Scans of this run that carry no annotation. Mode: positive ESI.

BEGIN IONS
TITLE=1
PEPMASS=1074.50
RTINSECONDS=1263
575.3647 57
597.3534 56
739.5158 55
1051.6754 89
1053.6752 59
1055.6228 81
1055.6981 61
1057.6533 90
1061.6497 100
1062.6840 56
1063.6095 68
1065.5822 66
1066.6444 58
1067.5746 66
END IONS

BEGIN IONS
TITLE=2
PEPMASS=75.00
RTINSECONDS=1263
53.0032 15
53.0401 6
55.0579 2
58.0687 4
59.0492 100
60.0477 6
60.0816 3
61.0290 18
65.0381 4
69.0440 10
70.0662 4
72.0421 4
72.0818 4
73.0668 3
END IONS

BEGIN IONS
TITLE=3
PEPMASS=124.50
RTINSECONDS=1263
58.0656 59
59.0496 97
59.0734 19
65.0390 48
70.0656 18
72.0814 35
73.0660 28
77.0383 30
79.0550 20
91.0559 31
93.0668 22
108.0811 20
118.0879 100
121.0297 41
END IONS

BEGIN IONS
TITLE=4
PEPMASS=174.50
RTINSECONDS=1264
93.0671 11
105.0689 10
107.0851 12
117.0601 12
121.0297 12
135.0455 12
135.1092 14
149.0241 47
152.1451 11
158.0995 16
158.1554 100
159.1610 12
170.0979 14
171.1444 11
END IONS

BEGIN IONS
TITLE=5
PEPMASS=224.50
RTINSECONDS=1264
91.0539 20
93.0693 26
119.0859 19
135.1169 20
145.1009 29
149.0236 100
159.0641 26
163.1503 20
177.1277 23
205.1572 99
207.1693 20
217.1065 24
219.1725 25
220.1815 30
END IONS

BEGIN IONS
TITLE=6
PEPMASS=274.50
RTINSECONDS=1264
57.0696 3
81.0686 4
95.0846 4
121.0281 4
121.1005 3
133.0975 3
149.0218 100
150.0245 14
205.0845 6
251.1983 4
256.2979 4
259.2031 3
263.2304 4
270.2784 5
END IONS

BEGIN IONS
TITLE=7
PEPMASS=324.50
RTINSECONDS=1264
121.1000 56
133.0984 55
139.0014 60
147.0788 100
151.0927 52
157.0126 56
253.2148 68
277.2155 53
295.2374 69
304.2990 97
305.1251 96
307.2396 64
311.2544 100
319.2619 62
END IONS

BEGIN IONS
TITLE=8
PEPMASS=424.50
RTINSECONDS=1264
277.2164 25
333.2797 29
357.2812 46
375.2924 42
385.3081 26
387.3181 30
401.3043 28
403.3206 41
405.3351 36
413.3085 100
414.3066 39
415.2884 60
419.3216 36
421.3350 32
END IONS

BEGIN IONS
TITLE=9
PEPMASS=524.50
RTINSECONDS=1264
473.3636 48
475.3801 53
491.3744 48
493.3901 56
501.3958 92
503.3164 100
505.3297 89
507.3539 64
509.3768 66
513.3566 63
515.3729 67
517.3873 51
519.4053 90
520.4088 42
END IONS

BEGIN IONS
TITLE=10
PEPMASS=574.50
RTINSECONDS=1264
519.4049 21
553.3355 30
555.3471 32
557.3697 63
558.3751 29
559.3945 100
560.4001 33
561.4069 26
562.4231 22
563.3326 22
567.2888 24
569.3093 39
570.4534 21
571.3365 34
END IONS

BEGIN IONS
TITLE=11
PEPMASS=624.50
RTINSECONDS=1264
601.3829 58
603.3984 65
604.3884 52
605.4160 73
606.4424 51
607.4440 68
610.1777 71
613.3260 97
614.4807 100
615.3351 50
615.4716 64
617.3702 79
619.4230 89
621.4030 55
END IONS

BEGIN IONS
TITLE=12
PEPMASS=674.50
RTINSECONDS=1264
184.0738 100
651.4436 12
653.4421 44
654.4420 23
657.4153 15
658.5132 33
659.5135 13
661.4066 15
663.4244 20
664.4379 11
665.4364 13
669.4069 10
670.4651 19
671.4625 12
END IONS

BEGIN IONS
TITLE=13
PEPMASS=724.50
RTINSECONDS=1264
184.0727 78
185.0770 10
503.3029 3
664.4688 6
680.4392 11
681.4374 5
701.5568 100
702.5584 67
703.5586 27
704.5626 7
705.5421 3
711.4905 5
716.5208 5
720.5653 3
END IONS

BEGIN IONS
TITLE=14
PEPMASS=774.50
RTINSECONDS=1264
184.0731 100
185.0762 13
737.4488 8
756.5562 39
757.5627 23
758.5709 85
759.5724 48
760.5789 25
761.5745 10
766.5617 9
767.4960 24
768.5027 18
770.5150 22
771.5211 12
END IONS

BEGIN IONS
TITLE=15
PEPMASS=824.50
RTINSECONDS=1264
184.0742 30
761.4594 17
804.5508 34
805.5543 20
806.5723 81
807.5737 49
808.5785 30
809.5871 19
814.5554 18
818.5108 40
819.5159 20
820.5289 100
821.5287 52
822.5293 24
END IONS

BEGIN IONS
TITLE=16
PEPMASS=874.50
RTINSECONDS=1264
599.5070 95
603.5305 61
627.5320 53
852.5284 83
855.5409 64
855.5888 46
856.5459 96
857.5686 67
859.5318 100
862.5464 69
866.5258 45
870.5496 100
871.5536 64
872.5281 51
END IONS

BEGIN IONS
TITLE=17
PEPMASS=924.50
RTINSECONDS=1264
525.3006 54
541.2715 52
543.2805 62
547.3091 61
627.5305 100
901.5068 63
901.5779 57
902.5062 58
904.4937 53
905.4797 70
909.5513 61
912.5623 54
913.5256 63
914.5421 55
END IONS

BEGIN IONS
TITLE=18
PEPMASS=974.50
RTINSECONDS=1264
499.2759 71
503.3077 96
515.2467 67
525.2900 100
529.3376 65
543.2757 87
545.3038 62
547.3233 73
567.2853 81
953.5995 86
963.6036 64
964.7313 61
965.6812 73
967.6047 66
END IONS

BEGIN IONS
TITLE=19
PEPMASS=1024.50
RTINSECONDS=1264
541.2722 100
543.2826 62
547.3394 65
561.2891 52
567.2804 57
569.3060 57
575.3647 67
1004.5814 66
1007.6405 92
1009.6573 52
1015.6249 64
1019.6418 86
1021.5188 55
1021.6660 65
END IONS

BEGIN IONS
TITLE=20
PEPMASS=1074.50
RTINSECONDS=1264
541.2888 50
615.3321 49
1051.6599 48
1053.6609 80
1058.6757 69
1059.6716 55
1061.6847 100
1063.6141 71
1064.6973 73
1065.6987 72
1066.6168 50
1069.6472 66
1070.6331 55
1072.6321 61
END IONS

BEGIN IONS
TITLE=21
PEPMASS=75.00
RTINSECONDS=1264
51.0238 3
53.0015 19
53.0383 4
54.0337 3
58.0628 3
59.0484 100
60.0475 9
61.0297 15
69.0420 7
70.0616 4
72.0797 2
END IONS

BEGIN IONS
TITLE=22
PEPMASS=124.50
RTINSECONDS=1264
58.0658 62
59.0499 86
59.0717 19
65.0388 64
72.0820 36
73.0655 30
77.0399 25
91.0567 18
93.0588 23
108.0796 18
117.0654 20
118.0876 100
121.0288 41
121.0966 17
END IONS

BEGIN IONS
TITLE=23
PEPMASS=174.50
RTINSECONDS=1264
59.0507 13
73.0641 19
77.0384 13
93.0640 15
107.0861 15
119.0843 14
133.0665 13
135.0440 19
149.0233 41
152.0691 12
158.0976 28
158.1546 100
162.1149 12
163.1198 14
END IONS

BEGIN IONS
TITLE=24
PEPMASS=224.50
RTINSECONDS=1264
67.0536 18
81.0695 20
91.0538 18
93.0687 20
131.0869 20
135.1146 20
149.0218 98
177.0513 22
205.1588 100
206.1645 19
207.1740 18
217.1080 21
219.1775 38
220.1792 26
END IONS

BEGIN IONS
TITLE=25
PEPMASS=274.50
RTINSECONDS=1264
57.0687 4
81.0694 3
95.0832 2
119.0844 2
121.0295 4
149.0223 100
150.0246 15
205.0849 7
251.2007 3
256.2955 4
263.2347 2
270.2758 4
271.2195 2
END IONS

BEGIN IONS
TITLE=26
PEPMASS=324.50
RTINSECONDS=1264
107.0743 69
133.1007 52
139.0026 74
147.0812 42
151.0975 71
157.0156 47
253.2117 39
277.2212 45
285.2430 42
287.2142 39
304.2987 100
305.2448 68
319.2796 56
321.2425 50
END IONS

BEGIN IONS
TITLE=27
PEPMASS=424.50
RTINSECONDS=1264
333.2790 31
357.2773 60
375.2996 49
385.3097 38
387.3208 34
395.2963 27
401.3098 40
403.3233 57
405.3307 38
413.3046 100
414.3080 42
415.2837 66
419.3194 31
421.3301 44
END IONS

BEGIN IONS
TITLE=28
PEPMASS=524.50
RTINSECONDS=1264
457.3689 44
473.3624 43
475.3815 61
491.3728 52
493.3900 59
501.3932 100
503.3173 89
505.3333 85
507.3598 60
509.3784 61
513.3566 63
515.3709 80
517.3889 49
519.4054 91
END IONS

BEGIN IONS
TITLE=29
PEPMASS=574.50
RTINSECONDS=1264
519.4048 35
537.4139 26
550.6287 21
551.3510 34
555.3516 39
557.3710 70
558.3766 26
559.3964 100
560.3990 43
561.4085 34
562.4235 26
569.3082 33
570.4584 23
571.3351 34
END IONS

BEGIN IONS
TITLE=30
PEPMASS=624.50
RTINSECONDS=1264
355.0711 46
601.3892 42
603.4086 64
604.3956 45
605.4072 57
607.4547 55
610.1896 56
611.1901 44
611.3173 41
613.3259 80
614.4827 100
615.3315 50
615.4713 52
619.4341 77
END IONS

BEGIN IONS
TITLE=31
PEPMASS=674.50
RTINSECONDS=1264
184.0734 100
651.4314 13
653.4399 40
654.4433 24
655.4330 18
658.5105 37
659.3999 13
659.5135 15
661.4080 17
663.4225 24
664.4255 13
665.4296 16
670.4644 17
671.4500 13
END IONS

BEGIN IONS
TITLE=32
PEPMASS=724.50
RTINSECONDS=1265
184.0737 79
185.0772 9
540.4732 3
664.4706 5
665.4727 4
680.4456 11
681.4471 4
701.5591 100
702.5610 63
703.5612 26
704.5610 6
711.4986 3
713.4926 4
714.4976 3
END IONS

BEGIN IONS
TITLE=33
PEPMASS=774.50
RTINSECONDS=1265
184.0718 100
185.0749 18
753.5008 10
754.5291 8
756.5500 43
757.5555 24
758.5676 93
759.5622 42
760.5772 26
761.5768 10
767.4886 21
768.4862 13
770.5099 21
771.5185 12
END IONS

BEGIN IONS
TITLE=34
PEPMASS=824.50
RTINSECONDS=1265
184.0728 24
761.4484 19
804.5409 30
805.5479 18
806.5682 66
807.5698 37
808.5773 24
809.5804 16
814.5564 15
818.5049 35
819.5056 25
820.5226 100
821.5287 52
822.5323 23
END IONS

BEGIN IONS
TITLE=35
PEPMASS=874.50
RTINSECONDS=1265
599.4983 82
603.5390 41
627.5313 37
852.5193 35
854.5551 44
855.5540 100
856.5427 50
857.5536 41
859.5486 38
861.5247 38
864.5480 38
867.5223 39
870.5519 43
871.5508 40
END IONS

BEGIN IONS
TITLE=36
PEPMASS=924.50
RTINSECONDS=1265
525.2946 81
531.3147 62
627.5308 99
901.5456 98
902.5132 66
906.5226 58
907.5168 74
908.5369 67
909.5691 66
913.5381 100
915.6317 64
921.9990 58
922.6589 62
924.5124 62
END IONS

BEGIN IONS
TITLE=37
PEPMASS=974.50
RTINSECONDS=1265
503.3147 83
527.3072 54
529.3288 72
531.3427 70
543.2747 100
567.2900 57
569.2952 95
961.6011 59
963.6370 57
964.6130 56
964.7029 53
965.7204 89
968.6161 52
971.5883 54
END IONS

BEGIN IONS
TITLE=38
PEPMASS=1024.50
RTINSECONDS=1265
541.2648 68
551.3146 74
569.3102 73
571.3279 67
597.3607 61
739.5139 60
1001.6449 100
1005.6486 70
1007.6528 79
1008.6381 74
1017.6541 60
1018.6681 77
1021.6694 79
1022.6370 58
END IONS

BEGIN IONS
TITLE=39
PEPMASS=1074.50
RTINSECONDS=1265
569.3017 92
571.3419 79
575.3773 91
597.3495 96
615.3283 91
1051.5546 88
1051.6719 90
1052.4871 88
1053.5706 78
1054.6942 95
1062.6490 100
1068.6603 91
1069.6682 84
1071.5782 81
END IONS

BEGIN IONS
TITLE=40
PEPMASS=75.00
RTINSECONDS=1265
52.0335 3
53.0020 18
53.0375 6
58.8757 3
59.0493 100
60.0490 10
60.0821 6
61.0285 9
65.0384 4
68.0514 2
69.0459 11
70.0467 2
70.0667 4
72.0830 2
END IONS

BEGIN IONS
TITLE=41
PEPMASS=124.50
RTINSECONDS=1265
58.0664 14
59.0490 92
59.0726 20
65.0385 50
67.0510 16
73.0639 18
77.0376 25
79.0543 18
91.0547 16
107.0726 16
108.0777 19
118.0858 100
121.0279 25
122.0937 18
END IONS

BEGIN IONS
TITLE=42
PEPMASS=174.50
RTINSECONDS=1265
73.0648 15
81.0700 15
105.0699 17
133.0641 15
135.0420 15
135.1049 24
149.0223 55
152.1412 19
158.0907 21
158.1517 100
159.1544 19
162.1131 23
163.0392 21
170.0956 18
END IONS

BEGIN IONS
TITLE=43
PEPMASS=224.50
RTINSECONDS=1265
67.0533 14
81.0686 16
91.0523 22
95.0839 15
119.0834 19
133.0960 19
145.0984 15
149.0220 65
159.0651 25
175.1451 14
203.1409 21
205.1569 100
217.1027 18
220.1807 29
END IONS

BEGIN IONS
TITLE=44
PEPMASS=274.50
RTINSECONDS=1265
57.0705 3
81.0700 3
95.0860 3
121.0305 4
149.0237 100
150.0271 11
201.0442 3
205.0872 7
251.2016 3
256.3018 5
270.2827 5
END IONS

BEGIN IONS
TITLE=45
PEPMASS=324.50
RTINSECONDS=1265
95.0862 48
139.0034 73
147.0815 67
151.0995 83
157.0132 86
277.2182 59
285.2462 50
289.2702 77
304.3060 100
305.1275 59
305.2356 50
307.2544 61
309.2430 53
319.2838 49
END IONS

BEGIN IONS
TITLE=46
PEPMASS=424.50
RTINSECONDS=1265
333.2792 43
357.2799 80
359.2948 37
375.2950 75
385.3096 50
387.3214 40
395.2967 43
403.3212 71
405.3329 42
413.3078 100
414.3087 38
415.2843 93
419.3177 44
421.3335 60
END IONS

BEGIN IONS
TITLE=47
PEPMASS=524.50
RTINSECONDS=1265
457.3687 46
473.3638 51
475.3811 65
491.3744 57
493.3889 62
501.3936 100
503.3158 99
505.3301 84
507.3545 65
509.3708 65
513.3546 79
515.3714 86
517.3875 51
519.4044 96
END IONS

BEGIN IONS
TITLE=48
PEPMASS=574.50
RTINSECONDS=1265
519.4071 33
537.4149 23
551.3654 23
553.3289 21
555.3467 42
557.3705 62
558.3809 27
559.3964 100
560.3984 42
561.4130 34
567.2858 24
569.3104 31
570.4619 24
571.3357 35
END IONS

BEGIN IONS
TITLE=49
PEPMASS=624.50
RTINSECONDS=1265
601.3885 65
603.4064 72
604.3922 53
605.4220 67
609.4548 44
610.1813 60
613.3280 88
613.4275 43
614.4803 100
615.3401 53
615.4764 62
617.3873 73
619.4274 93
621.4128 45
END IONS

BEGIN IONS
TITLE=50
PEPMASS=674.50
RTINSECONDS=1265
184.0733 100
651.4427 14
653.4413 41
654.4438 26
657.4091 12
658.5073 44
659.4103 9
659.5096 16
661.4083 16
663.4257 20
664.4423 15
665.4377 17
669.3982 11
670.4702 19
END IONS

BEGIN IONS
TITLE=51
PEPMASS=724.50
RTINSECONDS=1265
184.0715 80
185.0739 9
664.4625 5
680.4393 13
681.4388 7
701.3975 3
701.5554 100
702.5580 64
703.5639 22
704.5608 6
706.5126 3
711.4730 3
713.4970 5
719.5662 3
END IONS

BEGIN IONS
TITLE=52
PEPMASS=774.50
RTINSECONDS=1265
184.0731 100
185.0771 13
754.5414 7
756.5531 33
757.5520 26
758.2203 7
758.5682 87
759.5740 39
760.5811 25
761.5706 11
767.4909 20
768.4961 13
770.5068 13
771.5327 7
END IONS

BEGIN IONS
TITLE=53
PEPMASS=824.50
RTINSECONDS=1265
184.0733 30
761.4436 17
804.5497 32
805.5477 19
806.5680 73
807.5712 37
808.5740 26
809.5784 18
814.5629 17
818.5071 40
819.5054 21
820.5218 100
821.5265 52
822.5214 28
END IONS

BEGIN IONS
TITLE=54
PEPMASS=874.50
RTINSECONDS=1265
599.5005 63
603.5367 36
852.5190 36
853.5245 43
854.5452 60
855.5302 84
856.5534 94
857.5629 41
859.5236 55
860.5139 40
866.5001 35
870.5375 100
871.5425 51
872.5428 45
END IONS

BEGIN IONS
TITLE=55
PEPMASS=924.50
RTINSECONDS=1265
515.2684 61
525.2864 64
541.2786 58
551.3080 50
627.5267 100
628.5344 53
901.5430 49
903.5366 50
905.5535 48
906.5388 73
909.5363 100
912.5609 50
913.5594 61
921.4958 55
END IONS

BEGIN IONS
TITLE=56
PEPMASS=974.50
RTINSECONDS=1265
515.2656 62
529.3256 73
541.2635 69
567.2822 82
569.2943 88
950.5927 59
958.6041 66
961.5969 100
963.5317 58
965.6118 83
966.5757 63
967.5995 58
969.6512 65
971.6031 87
END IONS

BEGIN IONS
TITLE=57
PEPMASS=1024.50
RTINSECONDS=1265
551.3111 78
553.3303 80
567.2820 75
569.3149 58
739.5323 69
1001.6172 99
1003.6070 66
1013.6264 66
1015.6750 79
1016.6953 74
1018.6700 63
1020.6547 60
1022.6893 100
1024.4923 56
END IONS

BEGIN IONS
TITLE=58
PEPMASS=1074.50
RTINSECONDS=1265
567.2825 50
589.3038 49
597.3502 55
611.3186 47
613.3221 47
1051.6376 78
1055.6317 48
1058.6458 50
1060.6158 53
1061.7186 55
1062.6547 80
1063.6001 46
1065.5865 72
1071.5950 100
END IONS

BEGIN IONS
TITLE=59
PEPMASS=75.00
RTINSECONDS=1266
53.0033 14
53.0396 5
54.0057 5
56.0539 4
59.0498 100
60.0510 6
61.0296 11
65.0386 3
69.0444 11
70.0633 3
72.0815 4
END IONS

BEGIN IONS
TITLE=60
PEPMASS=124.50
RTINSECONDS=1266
58.0642 60
59.0487 100
65.0379 53
72.0796 23
73.0623 34
79.0519 16
91.0520 20
93.0561 23
108.0750 23
109.0116 19
115.0609 23
118.0854 98
121.0276 49
122.0949 37
END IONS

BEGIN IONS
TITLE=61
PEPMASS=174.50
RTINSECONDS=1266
57.0687 12
102.0893 12
105.0678 12
107.0493 12
121.0874 12
132.0746 12
135.0438 11
135.0986 15
149.0222 31
158.0952 19
158.1528 100
162.1073 16
163.0384 13
169.0788 12
END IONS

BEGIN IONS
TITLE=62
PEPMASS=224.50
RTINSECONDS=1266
67.0545 18
93.0711 20
119.0852 24
131.0840 21
145.1015 20
147.1167 19
149.0239 84
159.0660 34
205.1586 100
206.1625 25
207.1762 18
217.1082 24
219.1725 24
220.1827 31
END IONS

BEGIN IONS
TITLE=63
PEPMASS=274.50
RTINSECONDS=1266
57.0698 4
67.0549 2
81.0700 4
95.0859 4
121.0281 3
135.1172 2
149.0234 100
150.0255 9
171.1051 2
205.0852 8
251.1957 3
256.2992 4
263.2357 3
270.2773 5
END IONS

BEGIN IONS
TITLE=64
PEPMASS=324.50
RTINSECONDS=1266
95.0859 41
139.0039 99
151.0970 65
157.0131 72
253.2133 39
269.1398 41
277.2178 57
281.2406 45
304.3026 100
305.2522 52
309.2412 72
311.2601 62
319.2851 49
321.2380 41
END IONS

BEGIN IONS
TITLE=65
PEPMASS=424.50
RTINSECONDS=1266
333.2773 53
357.2779 81
375.2911 81
385.3108 69
387.3213 51
395.2976 43
401.3052 56
403.3231 83
405.3358 65
413.3068 100
415.2816 86
417.3194 44
419.3155 64
421.3333 82
END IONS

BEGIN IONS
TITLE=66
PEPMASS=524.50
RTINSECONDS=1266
457.3707 54
473.3653 49
475.3818 68
491.3768 59
493.3902 61
501.3961 100
503.3152 87
505.3332 81
507.3602 59
509.3735 55
513.3561 73
515.3724 82
517.3885 47
519.4050 97
END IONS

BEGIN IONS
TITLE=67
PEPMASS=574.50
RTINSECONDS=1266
519.4045 24
551.3567 32
553.3278 21
555.3475 43
556.3561 20
557.3701 52
558.3737 21
559.3956 100
560.3967 41
561.4043 28
567.2858 21
569.3066 36
570.4557 23
571.3318 33
END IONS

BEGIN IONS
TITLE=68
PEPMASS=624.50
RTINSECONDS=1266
601.3851 47
603.4044 70
604.3964 44
605.4127 48
607.4532 42
609.2893 42
610.1796 42
611.3086 46
613.3257 93
614.4768 100
615.3393 51
615.4622 61
617.3806 44
621.4056 46
END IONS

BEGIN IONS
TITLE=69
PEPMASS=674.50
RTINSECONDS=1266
184.0719 100
459.2743 12
653.4386 44
654.4356 22
655.4449 9
658.5041 36
659.3930 8
659.5076 19
661.4026 18
663.4220 26
664.4261 13
665.4194 23
670.4611 15
671.4427 17
END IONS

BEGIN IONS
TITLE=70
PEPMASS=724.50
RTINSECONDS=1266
184.0734 81
185.0775 12
540.4757 5
664.4653 7
680.4432 19
681.4417 8
682.4403 4
701.5581 100
702.5600 70
703.5627 28
704.5519 10
711.4777 6
713.5063 9
715.5447 4
END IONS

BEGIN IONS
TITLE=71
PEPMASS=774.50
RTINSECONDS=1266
184.0732 100
185.0777 19
756.5536 40
757.5551 31
758.5674 91
759.5715 52
760.5739 30
761.5734 13
766.5504 8
767.4856 19
768.4966 13
770.5197 23
771.5155 13
772.5410 12
END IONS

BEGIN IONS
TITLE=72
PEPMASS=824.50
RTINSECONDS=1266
184.0736 27
761.4477 15
804.5480 35
805.5479 22
806.5670 84
807.5717 45
808.5788 36
809.5771 18
814.5583 22
818.5082 37
819.5105 24
820.5258 100
821.5289 53
822.5264 25
END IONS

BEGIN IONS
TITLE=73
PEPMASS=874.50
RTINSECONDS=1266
599.4990 81
600.5066 50
603.5266 58
852.5300 59
854.5390 46
855.5362 96
856.5411 100
859.5361 39
860.5411 51
861.5038 55
864.5858 55
866.5117 44
867.5416 40
870.5200 77
END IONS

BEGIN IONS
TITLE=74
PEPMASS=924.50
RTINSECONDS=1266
529.3249 40
551.2950 40
553.3265 39
627.5299 62
900.5523 49
901.5266 100
903.5554 44
905.5010 46
907.5598 48
908.5973 68
909.5447 45
914.5887 62
917.6196 38
919.5802 62
END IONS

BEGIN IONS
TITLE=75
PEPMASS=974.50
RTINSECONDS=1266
503.3098 68
505.3268 65
513.3519 67
515.3770 65
529.3221 100
531.3521 84
541.2771 64
545.3080 68
547.2998 79
567.2817 69
956.6082 95
957.5035 74
964.7032 92
966.6418 78
END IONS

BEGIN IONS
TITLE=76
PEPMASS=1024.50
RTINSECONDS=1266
531.3386 60
551.3156 100
567.2925 81
569.3026 71
1004.5356 64
1005.6317 75
1006.6185 80
1007.6456 93
1010.6325 84
1011.5933 58
1012.6736 79
1016.6779 80
1021.5958 75
1022.6841 80
END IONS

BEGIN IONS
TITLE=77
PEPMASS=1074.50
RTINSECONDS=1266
569.3032 61
571.3290 66
575.3704 54
577.3812 46
593.3190 51
597.3631 60
613.3283 55
1051.6406 46
1055.6268 63
1058.7198 46
1060.6824 54
1061.6866 100
1065.6063 45
1067.5621 59
END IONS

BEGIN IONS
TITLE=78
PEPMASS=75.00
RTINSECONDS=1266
51.0208 3
53.0009 12
53.0387 7
58.0623 12
59.0495 100
60.0515 12
60.0823 2
61.0292 6
65.0365 3
67.0522 5
69.0447 12
70.0652 4
72.0441 2
72.0798 3
END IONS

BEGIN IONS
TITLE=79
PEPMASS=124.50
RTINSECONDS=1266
55.0528 14
58.0651 39
59.0476 100
59.0717 16
60.0476 13
65.0377 44
72.0792 13
73.0629 20
91.0529 16
108.0823 13
118.0841 74
119.0844 17
121.0256 23
122.0952 21
END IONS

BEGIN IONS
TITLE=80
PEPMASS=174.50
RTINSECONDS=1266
57.0701 12
79.0536 11
91.0554 15
93.0635 13
102.0917 10
135.0449 13
135.0975 17
149.0238 43
156.0778 11
158.1542 100
159.1592 16
162.1161 17
170.0945 11
171.1500 10
END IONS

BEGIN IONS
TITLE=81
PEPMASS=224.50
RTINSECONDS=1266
91.0550 21
95.0861 22
121.1026 21
129.0716 25
145.1030 23
149.0243 96
163.1492 21
203.1439 24
205.1594 100
207.1697 28
217.1048 23
219.1761 30
220.1871 38
221.1895 21
END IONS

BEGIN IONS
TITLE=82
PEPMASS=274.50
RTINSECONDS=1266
57.0703 3
67.0547 2
81.0694 5
95.0860 4
121.0267 3
135.1123 3
149.0229 100
150.0269 11
201.0432 2
205.0845 7
251.2002 3
256.2991 6
263.2365 3
270.2778 3
END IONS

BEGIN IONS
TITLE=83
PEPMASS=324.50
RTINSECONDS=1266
95.0846 49
111.1164 55
139.0022 71
147.0798 73
151.0995 62
157.0129 50
253.2197 45
277.2170 55
304.2946 100
305.1219 43
307.2549 42
311.2519 90
313.2539 79
319.2756 45
END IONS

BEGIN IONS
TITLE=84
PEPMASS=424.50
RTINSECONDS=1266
357.2764 80
375.2997 89
385.3061 70
387.3215 54
395.2948 53
401.3091 53
403.3195 81
405.3300 58
413.2214 58
413.3088 96
414.3020 49
415.2842 100
419.3124 56
421.3323 90
END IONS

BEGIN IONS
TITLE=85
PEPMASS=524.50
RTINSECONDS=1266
457.3658 51
473.3619 41
475.3805 66
491.3734 52
493.3893 47
501.3932 100
503.3147 83
505.3293 81
507.3533 61
509.3539 46
513.3549 78
515.3704 99
517.3851 54
519.4031 93
END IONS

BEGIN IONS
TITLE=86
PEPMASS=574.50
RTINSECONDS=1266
519.4036 26
537.4131 22
550.6246 21
551.3400 31
553.3275 26
555.3480 52
557.3713 54
558.3714 21
559.3942 100
560.3964 42
561.4083 35
569.3024 36
570.4557 25
571.3347 33
END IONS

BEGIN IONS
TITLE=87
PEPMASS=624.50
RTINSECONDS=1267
355.0670 39
601.3881 40
603.3965 62
605.4249 45
606.4347 41
607.4419 36
610.1800 53
613.3218 58
614.4788 100
615.4758 54
617.3765 38
619.4481 57
620.4282 41
621.3992 42
END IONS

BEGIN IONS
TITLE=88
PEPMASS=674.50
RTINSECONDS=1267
184.0722 100
459.2764 12
651.4400 12
653.4409 35
654.4388 20
657.4034 17
658.5038 36
659.5057 15
661.4025 10
663.4266 23
664.4294 11
665.4293 20
670.4664 16
671.4488 14
END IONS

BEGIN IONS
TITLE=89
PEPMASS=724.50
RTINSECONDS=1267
184.0728 81
185.0766 9
664.4675 6
680.4424 13
681.4467 6
701.5551 100
702.5582 66
703.5627 24
704.5536 6
705.5179 4
709.4258 4
711.4872 4
713.4904 4
717.5345 3
END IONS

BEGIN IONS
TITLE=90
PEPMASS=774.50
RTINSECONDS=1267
184.0726 100
185.0761 15
754.5396 9
756.5495 33
757.5549 28
758.5696 89
759.5740 45
760.5753 23
761.5803 7
766.5424 9
767.4835 12
768.5128 10
770.5266 16
771.5123 8
END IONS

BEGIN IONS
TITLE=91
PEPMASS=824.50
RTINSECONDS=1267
184.0722 32
761.4395 20
804.5425 36
805.5363 16
806.5669 91
807.5680 52
808.5750 41
809.5745 21
814.5513 20
818.5049 43
819.5157 23
820.5249 100
821.5271 55
822.5262 26
END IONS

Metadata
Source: Homo sapiens
MS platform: TripleTOF 5600+
Method: SWATH positive mode
Material: serum
Clinical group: NASH with hepatocellular carcinoma
Study: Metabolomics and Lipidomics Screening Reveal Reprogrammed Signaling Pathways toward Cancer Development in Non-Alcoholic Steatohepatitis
